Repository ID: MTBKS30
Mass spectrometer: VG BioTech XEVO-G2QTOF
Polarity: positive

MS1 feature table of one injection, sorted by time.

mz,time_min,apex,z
182.988,0.05,3.0e2,-
118.943,0.08,4.4e2,-
142.958,0.09,3.3e2,-
156.965,0.09,3.2e2,-
117.935,0.10,3.2e2,-
139.963,0.10,2.9e2,-
159.968,0.12,3.8e2,-
182.988,0.12,4.6e2,1
159.966,0.15,3.5e2,-
117.934,0.16,3.1e2,-
163.939,0.16,4.0e2,-
118.942,0.17,4.6e2,-
113.965,0.18,3.9e2,-
182.984,0.18,3.8e2,-
145.929,0.19,2.9e2,-
182.986,0.22,3.7e2,-
135.945,0.22,7.0e2,-
117.935,0.22,3.3e2,-
139.964,0.22,2.9e2,-
163.937,0.24,2.9e2,-
163.940,0.25,4.2e2,-
97.968,0.25,3.5e2,-
145.930,0.25,2.9e2,-
182.986,0.26,4.8e2,-
159.968,0.27,3.9e2,-
118.942,0.27,5.0e2,-
117.932,0.28,3.1e2,-
159.964,0.30,4.0e2,-
159.964,0.31,3.6e2,-
182.985,0.33,4.0e2,1
186.965,0.34,3.0e2,-
113.964,0.35,4.0e2,-
113.962,0.36,3.6e2,-
145.929,0.36,3.0e2,-
118.946,0.36,3.2e2,-
182.988,0.37,3.2e2,-
143.959,0.38,5.3e2,-
135.945,0.39,7.7e2,-
182.984,0.40,3.5e2,-
186.956,0.40,8.1e2,1
113.963,0.40,4.6e2,-
163.940,0.40,3.9e2,-
186.953,0.42,6.2e2,-
159.967,0.42,3.4e2,-
182.981,0.46,3.0e2,-
118.942,0.46,4.2e2,-
163.941,0.46,4.1e2,-
182.985,0.47,4.2e2,-
128.952,0.47,6.5e2,-
135.940,0.48,3.2e2,-
159.970,0.48,3.0e2,-
145.929,0.49,3.0e2,-
182.983,0.50,4.1e2,-
159.963,0.50,3.1e2,-
113.964,0.51,5.4e2,-
159.970,0.53,3.7e2,-
182.984,0.56,3.6e2,-
159.965,0.56,3.8e2,-
182.986,0.57,3.3e2,-
128.950,0.58,7.4e2,-
182.990,0.60,3.6e2,-
182.984,0.61,3.0e2,-
118.942,0.63,4.4e2,-
117.933,0.63,3.7e2,-
182.987,0.63,4.3e2,-
143.960,0.64,3.3e2,-
143.958,0.65,3.6e2,-
163.939,0.66,4.2e2,-
118.946,0.66,2.9e2,-
182.984,0.67,3.3e2,-
143.961,0.68,3.7e2,-
226.989,0.72,3.8e2,-
410.916,0.72,4.3e2,-
272.949,0.72,3.1e2,-
231.915,0.72,2.9e2,-
82.540,0.72,4.8e2,-
134.001,0.72,4.7e2,-
525.908,0.72,5.1e2,-
412.920,0.72,7.6e2,-
296.940,0.72,5.7e2,-
219.986,0.72,4.4e2,-
204.969,0.72,4.0e2,-
498.901,0.72,3.5e2,-
496.912,0.73,5.1e2,-
288.955,0.73,5.0e2,-
584.889,0.73,4.3e2,-
228.968,0.73,4.2e2,1
298.938,0.73,4.0e2,-
82.537,0.73,7.2e2,-
526.902,0.73,5.8e2,-
243.004,0.73,4.4e2,-
413.873,0.73,3.8e2,-
411.929,0.73,5.9e2,-
158.012,0.73,3.6e2,-
582.885,0.73,3.6e2,-
526.916,0.73,4.6e2,-
412.936,0.73,4.0e2,-
287.960,0.73,3.8e2,-
157.014,0.73,3.7e2,-
411.905,0.73,3.2e2,-
